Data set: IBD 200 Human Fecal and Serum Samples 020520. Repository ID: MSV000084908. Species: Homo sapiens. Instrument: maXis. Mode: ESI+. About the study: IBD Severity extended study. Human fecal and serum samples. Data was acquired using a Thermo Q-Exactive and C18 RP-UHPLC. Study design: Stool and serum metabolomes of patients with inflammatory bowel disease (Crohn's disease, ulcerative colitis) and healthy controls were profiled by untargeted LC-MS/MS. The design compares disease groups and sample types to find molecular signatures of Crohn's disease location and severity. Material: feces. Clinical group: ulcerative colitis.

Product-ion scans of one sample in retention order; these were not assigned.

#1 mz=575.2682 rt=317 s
467.207	45
466.202	146
442.226	46
441.227	312
440.223	999
423.216	55
422.210	175
398.175	41
381.165	37
380.164	222
362.155	98
318.163	43
294.163	55
293.155	59
292.150	326
276.119	102
251.104	51
250.104	287

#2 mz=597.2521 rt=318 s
537.227	442
536.233	414
535.233	666
490.183	401
489.190	496
488.187	999
481.200	401
470.176	639
314.113	489
180.104	401

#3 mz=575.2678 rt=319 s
466.203	128
442.231	55
441.227	351
440.224	999
423.215	67
422.215	173
398.174	50
381.170	70
380.165	199
362.155	104
318.163	34
294.165	51
293.154	53
292.151	304
277.126	50
276.119	102
251.107	60
250.102	273

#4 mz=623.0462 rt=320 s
558.016	289
541.010	109
540.006	999
478.988	42
477.990	330
475.994	162
457.980	54
455.988	197
415.970	131
413.980	171
393.972	152
351.960	55
331.954	118
289.943	52

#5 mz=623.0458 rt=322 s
558.019	332
541.004	123
540.007	999
478.987	49
477.989	401
475.994	195
457.984	74
455.988	184
415.972	163
413.977	93
393.969	199
373.967	48
353.955	58
351.961	63
331.953	63
289.943	53

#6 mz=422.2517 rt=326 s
295.144	57
293.185	57
180.101	211
179.071	37
169.106	64
168.100	317
155.037	37
150.087	44
145.105	37
130.065	999

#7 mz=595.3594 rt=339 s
593.363	56
470.259	114
353.165	46
304.170	69
303.171	321
181.106	201
180.101	999
124.073	108
123.076	52

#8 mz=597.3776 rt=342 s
577.188	19
470.261	26
305.186	69
304.171	44
303.169	109
295.151	22
182.114	33
181.106	119
180.102	999
124.075	26
121.090	17

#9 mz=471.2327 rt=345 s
469.292	143
465.257	268
447.239	163
436.249	287
435.249	999
429.233	115
414.271	94
413.267	291
311.141	45
179.066	48
123.041	86
80.946	103

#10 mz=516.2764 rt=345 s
467.257	46
466.254	181
465.252	999
448.246	233
447.242	577
430.237	180
429.231	546
413.267	81
276.138	48
251.119	88
237.109	63
223.092	46
195.097	50
193.084	49
164.080	55
137.057	48
123.042	140

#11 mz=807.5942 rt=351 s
786.086	22
729.222	23
444.289	23
417.290	60
416.284	339
415.282	999
414.266	92
413.263	242
411.166	23
395.243	22

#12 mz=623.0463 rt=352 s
559.022	46
558.016	365
541.006	133
540.006	999
478.992	52
477.990	340
475.993	176
457.981	49
455.988	144
415.972	98
413.977	81
393.970	201
351.962	50
331.955	73
289.941	56

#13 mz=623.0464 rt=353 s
559.010	51
558.016	287
541.009	116
540.007	999
478.989	66
477.988	307
475.992	207
457.983	58
455.986	170
415.971	91
413.978	132
393.971	163
353.958	46
351.958	61
331.952	75
291.937	50
289.944	55
269.937	47

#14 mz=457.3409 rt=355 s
417.225	21
416.279	26
415.271	117
414.269	464
413.267	999
411.221	51
223.091	21

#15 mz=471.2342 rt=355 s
466.263	50
447.237	125
437.251	62
436.251	340
435.247	999
429.729	29
429.235	186
414.272	85
413.266	236
411.214	55
395.231	36
201.166	41
179.065	33
82.943	41
80.948	35

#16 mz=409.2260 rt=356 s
392.249	154
373.277	142
356.268	173
355.264	730
337.252	341
310.262	394
309.256	999
215.181	396
213.164	251
201.163	232
199.145	214
161.132	163
149.133	321
147.114	216
145.101	509
121.102	144
107.085	166
105.069	142

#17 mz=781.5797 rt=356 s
393.292	18
392.287	148
391.285	512
375.280	51
374.277	272
373.273	999
357.270	26
356.266	172
355.262	621
338.254	31
337.253	113
327.270	30
319.243	26
311.267	11
310.263	81
309.257	298
215.180	13

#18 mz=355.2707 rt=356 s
310.261	148
309.256	531
215.179	133
201.162	140
199.148	183
173.131	121
161.132	151
159.115	188
149.131	366
147.117	193
146.104	130
145.100	999
133.101	134
131.086	120
119.085	137
109.100	147
105.068	124
93.069	134

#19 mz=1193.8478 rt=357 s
806.552	22
805.548	191
804.545	490
803.543	901
803.445	12
606.398	10
605.401	15
432.283	10
431.270	15
416.277	14
415.271	52
414.271	309
413.265	999
413.207	16
205.108	12

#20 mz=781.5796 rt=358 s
393.295	44
392.288	138
391.284	638
375.280	28
374.278	270
373.273	999
357.273	22
356.265	151
355.264	632
338.257	59
337.253	120
319.242	40
310.260	78
309.257	364
255.171	22
209.079	18
199.150	20
145.099	33

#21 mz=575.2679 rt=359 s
467.207	89
466.202	290
442.227	52
441.228	312
440.224	999
423.216	46
422.213	116
381.173	41
380.167	152
362.157	93
318.166	45
308.142	35
294.164	38
293.150	54
292.151	321
276.117	76
251.106	52
250.103	207

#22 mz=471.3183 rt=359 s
447.242	129
436.255	392
435.247	999
430.233	83
414.268	111
413.265	481
411.215	94
161.127	91
137.055	117
123.041	96
80.945	100

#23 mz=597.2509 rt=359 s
581.238	176
579.230	630
535.245	243
489.188	413
488.180	999
413.271	545
299.118	173

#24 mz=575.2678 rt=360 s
467.210	52
466.204	245
442.229	61
441.226	297
440.223	999
423.219	56
422.212	130
404.198	32
381.166	71
380.167	188
363.159	30
362.155	89
293.152	93
292.148	298
280.153	31
276.118	123
251.102	45
250.102	195

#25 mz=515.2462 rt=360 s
466.249	40
465.251	83
447.240	61
430.230	53
429.233	51
407.186	56
406.181	314
381.205	234
380.202	999
347.135	30
346.127	59
339.161	93
338.154	545
337.152	43
321.148	49
320.144	172
306.131	36
238.103	116

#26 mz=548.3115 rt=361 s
531.291	451
530.287	999
513.289	548
512.276	598
473.285	295
447.234	437
435.244	621

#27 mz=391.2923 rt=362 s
355.263	252
325.252	484
309.257	708
213.164	430
211.146	230
201.163	226
199.147	557
185.132	296
173.131	219
161.132	320
159.116	402
149.132	227
147.117	999
145.100	988
133.101	368
119.084	222
109.100	208
107.086	291

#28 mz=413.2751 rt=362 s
411.251	999
175.027	17
119.086	23

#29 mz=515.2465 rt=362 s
445.225	178
429.229	66
427.215	123
407.184	126
406.180	496
381.206	233
380.202	999
346.120	104
339.155	196
338.158	768
320.144	340
292.153	59
250.099	65
238.102	145
237.098	61
137.056	69
123.042	61
108.043	80

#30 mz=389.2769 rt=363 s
353.246	150
325.251	542
307.242	238
213.164	348
211.147	133
199.147	321
197.131	189
185.132	141
161.132	176
159.116	197
157.101	219
148.120	124
147.116	999
145.101	569
133.101	160
119.086	215
107.085	147
105.069	229

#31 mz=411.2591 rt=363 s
409.214	647
227.147	552
147.115	999
135.078	599
119.085	713

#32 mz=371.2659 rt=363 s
325.253	312
307.244	139
213.164	190
211.147	106
199.149	459
197.132	124
171.116	126
161.132	194
159.117	161
147.116	999
145.100	523
133.099	169
131.085	123
119.085	220
107.083	120
105.069	160
93.069	176
91.052	101

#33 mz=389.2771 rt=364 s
353.249	170
335.236	149
326.253	126
325.251	463
307.241	193
213.164	265
211.147	186
199.148	343
197.132	189
171.117	141
161.131	129
159.116	232
157.100	147
147.116	999
145.100	481
133.100	201
119.085	231
105.069	188

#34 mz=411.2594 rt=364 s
356.263	246
223.104	308
187.147	379
145.100	400
135.080	337
123.039	275
119.084	999

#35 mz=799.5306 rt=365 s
703.372	28
438.190	44
437.196	44
425.208	29
414.276	80
413.266	306
412.252	335
412.193	40
411.250	999
387.149	37
383.168	30
181.085	28

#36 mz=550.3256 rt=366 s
548.300	64
548.269	45
533.305	380
532.304	999
514.290	60
435.258	50
434.234	67
433.232	67
429.236	32
289.918	31
279.118	43
193.082	51
133.105	30

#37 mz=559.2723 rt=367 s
467.204	55
466.202	127
442.228	53
441.226	277
440.223	999
423.215	46
422.213	163
404.206	43
381.168	55
380.167	185
362.155	118
294.162	39
293.151	64
292.149	324
277.119	38
276.120	132
251.107	88
250.103	275

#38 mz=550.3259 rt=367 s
548.300	199
534.328	81
533.303	354
532.301	999
465.250	99
463.224	78
447.241	75
433.229	91
365.164	75

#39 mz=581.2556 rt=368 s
579.308	185
563.227	207
533.313	220
521.222	342
519.244	895
488.186	999
353.203	195
205.083	236
163.083	195

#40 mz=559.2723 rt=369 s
467.209	44
466.203	199
442.233	41
441.227	358
440.223	999
423.213	77
422.212	161
404.204	47
398.177	40
381.168	69
380.165	228
362.157	99
294.162	66
293.154	74
292.149	328
276.118	132
251.106	68
250.102	400

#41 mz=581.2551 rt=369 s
533.307	294
522.231	242
519.250	548
488.188	999
343.178	261

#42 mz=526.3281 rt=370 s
356.263	119
355.263	467
337.253	261
319.241	95
310.261	276
309.257	999
245.152	84
215.179	166
213.165	100
201.163	150
199.147	170
161.132	88
159.117	88
149.132	149
147.117	124
145.101	407
136.037	82
133.100	93

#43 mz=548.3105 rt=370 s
533.308	141
532.307	436
531.288	707
530.285	999
527.781	95
513.277	161
512.277	440
504.310	91
433.231	120
355.266	97
295.121	97
227.137	100
123.041	188

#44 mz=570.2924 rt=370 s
526.298	999
437.186	715
304.102	826
157.021	703

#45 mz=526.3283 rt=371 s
356.266	111
355.262	424
337.253	186
319.245	80
310.261	323
309.257	999
245.153	76
215.179	114
213.164	100
201.163	97
199.147	181
161.133	78
159.116	103
149.132	120
147.116	127
146.105	86
145.100	394
109.101	88

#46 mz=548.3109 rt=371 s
546.282	152
533.296	246
532.300	664
531.292	784
530.291	999
512.268	401
502.282	134
422.179	132
413.267	222
293.047	143
215.179	125
137.054	205

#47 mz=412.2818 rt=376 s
397.309	395
366.147	153
359.281	203
358.278	424
357.281	999
321.258	171
243.212	182
237.109	155
213.166	269
163.146	335
157.102	169
149.133	221
123.114	171
123.044	303
115.076	182

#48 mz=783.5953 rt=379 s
546.177	58
376.288	45
374.281	99
373.272	439
359.280	61
358.283	260
357.278	999
356.266	263
355.261	759
339.269	122
338.250	56
337.255	128
335.187	53
161.012	47
123.042	54

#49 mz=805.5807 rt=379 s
416.281	34
415.283	130
414.269	237
413.265	999
297.046	20
123.041	23

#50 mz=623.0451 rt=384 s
559.025	49
558.017	366
541.006	122
540.006	999
478.987	53
477.989	258
475.992	192
455.988	164
415.976	132
413.979	106
393.969	142
373.965	46
353.953	79
351.964	81
331.952	83
289.943	48

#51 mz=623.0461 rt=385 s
558.017	310
541.009	143
540.006	999
478.986	50
477.988	320
475.992	154
457.982	51
455.987	135
415.969	136
413.977	81
395.967	42
393.969	131
351.959	73
331.953	66
289.941	47

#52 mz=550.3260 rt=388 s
534.316	130
533.311	406
532.304	999
515.284	47
514.289	91
397.280	133
389.244	46
107.086	42

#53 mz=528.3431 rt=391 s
493.313	310
492.311	999
490.295	576
355.261	630
340.274	265
339.268	474
337.252	936
319.241	422
236.093	265
229.158	244
215.180	240
201.161	244
159.117	240
154.050	320
149.133	239
147.115	235
136.038	377
121.100	282

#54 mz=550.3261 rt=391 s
548.298	999
547.363	87
533.314	42
532.300	242
531.294	97
530.372	42
530.285	161
397.275	48
251.071	43
123.079	50
123.040	50

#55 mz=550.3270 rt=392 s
548.295	999
533.310	179
532.305	423
531.275	66
530.295	85
251.127	84

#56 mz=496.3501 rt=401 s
479.340	18
478.334	48
478.276	20
313.273	26
235.095	18
223.096	22
185.075	52
184.073	999
168.831	16
166.061	27
165.089	21
158.962	34
125.000	71
123.039	18
105.110	21
104.107	242
97.065	17
86.096	170

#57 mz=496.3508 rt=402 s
496.344	77
493.335	29
478.338	56
258.109	47
237.119	25
186.079	27
185.086	41
184.073	999
165.050	26
155.008	27
124.998	100
105.110	70
104.107	339
86.096	44

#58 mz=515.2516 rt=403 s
459.239	67
408.193	47
407.188	198
406.182	580
382.212	41
381.202	238
380.201	999
346.120	58
340.162	60
339.159	123
338.153	338
321.141	38
320.146	186
306.131	50
292.143	44
251.095	33
238.102	87
237.094	48

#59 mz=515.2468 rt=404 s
459.245	50
407.184	199
406.181	728
381.203	181
380.202	999
364.134	61
339.161	176
338.155	637
337.149	57
321.149	125
320.146	284
306.132	85
292.149	40
280.147	41
276.117	49
238.103	168
136.039	56
108.042	44

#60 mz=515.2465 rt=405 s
407.181	145
406.180	537
395.187	48
382.212	47
381.204	356
380.203	999
346.125	94
339.158	143
338.154	807
337.143	83
321.149	71
320.143	341
306.123	52
280.148	57
276.116	79
238.102	171
209.079	59
136.037	52

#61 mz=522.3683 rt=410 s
504.349	51
477.287	59
185.075	67
184.073	999
124.999	60
107.082	54
104.108	118
93.068	61

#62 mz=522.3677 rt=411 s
504.339	77
339.288	71
258.113	35
184.073	999
137.098	30
127.008	26
124.997	80
104.106	366
86.096	108

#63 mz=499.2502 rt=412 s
407.185	183
406.181	625
404.167	38
382.211	39
381.207	225
380.202	999
378.181	40
364.134	40
346.123	61
339.158	243
338.156	969
337.150	72
320.144	254
306.128	102
280.148	85
238.102	260
120.046	61
101.058	43

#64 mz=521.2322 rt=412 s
519.208	64
504.339	48
428.164	82
384.185	65
193.086	65
185.080	86
184.073	999
125.004	60
104.106	255

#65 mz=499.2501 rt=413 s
407.187	200
406.180	689
382.206	49
381.204	272
380.200	999
378.183	74
364.131	44
346.123	100
339.159	238
338.156	801
337.145	60
321.147	68
320.146	315
306.129	75
277.122	44
238.101	249
123.043	60
83.049	45

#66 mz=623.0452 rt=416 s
558.015	300
541.003	80
540.006	999
478.988	72
477.989	352
475.994	211
457.980	43
455.985	151
415.971	148
413.979	125
393.969	146
373.967	39
331.956	74

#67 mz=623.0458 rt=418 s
558.016	270
541.007	147
540.006	999
477.989	370
475.993	159
455.986	166
415.973	98
414.966	50
413.978	120
393.972	169
351.960	75
331.954	96
311.943	47
289.941	70
269.938	60

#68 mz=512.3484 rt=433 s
495.328	358
494.329	999
341.285	519
323.272	446
318.170	252
236.093	612
227.179	257
191.143	260
177.127	591
163.148	352
154.049	409
149.132	556
136.039	822
135.116	694
121.100	460
109.101	334
107.085	398
95.085	315

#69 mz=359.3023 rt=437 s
163.148	362
163.112	161
161.132	130
149.132	450
147.116	194
135.116	766
133.100	133
123.116	202
121.101	690
109.101	503
107.086	676
105.070	242
95.085	999
93.069	467
91.054	144
83.085	137
81.070	701
79.054	267

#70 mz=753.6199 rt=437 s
360.297	256
359.294	999
342.287	40
341.284	167
324.275	36
323.274	91
263.199	48
249.185	43
245.225	47
223.169	33
209.152	81
195.139	51
191.178	33
177.164	64
169.121	35
163.149	93
149.132	70
135.117	53

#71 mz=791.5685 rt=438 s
774.550	89
613.907	67
452.275	198
451.276	749
435.263	90
434.271	170
433.264	999
421.267	184
416.258	197
415.253	701
387.171	56
359.293	108
235.179	62
123.039	57

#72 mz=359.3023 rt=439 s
189.162	134
181.121	125
177.164	229
163.148	280
149.131	515
147.116	223
135.116	999
133.102	320
123.117	213
121.100	791
109.100	626
107.085	671
95.085	714
93.069	597
91.055	158
81.070	664
79.054	143
67.054	168

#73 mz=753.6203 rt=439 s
360.298	264
359.294	999
342.287	56
341.284	203
324.280	37
323.274	94
263.200	73
249.186	44
245.226	57
235.170	37
223.168	75
195.138	113
191.179	35
169.121	52
163.147	64
149.131	64
135.115	59
121.101	38

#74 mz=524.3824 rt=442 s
506.372	59
479.225	51
341.299	131
235.129	49
221.116	55
191.101	58
185.077	162
184.073	999
181.088	61
177.086	75
123.036	56
105.111	59
104.107	360
86.097	121
83.048	61
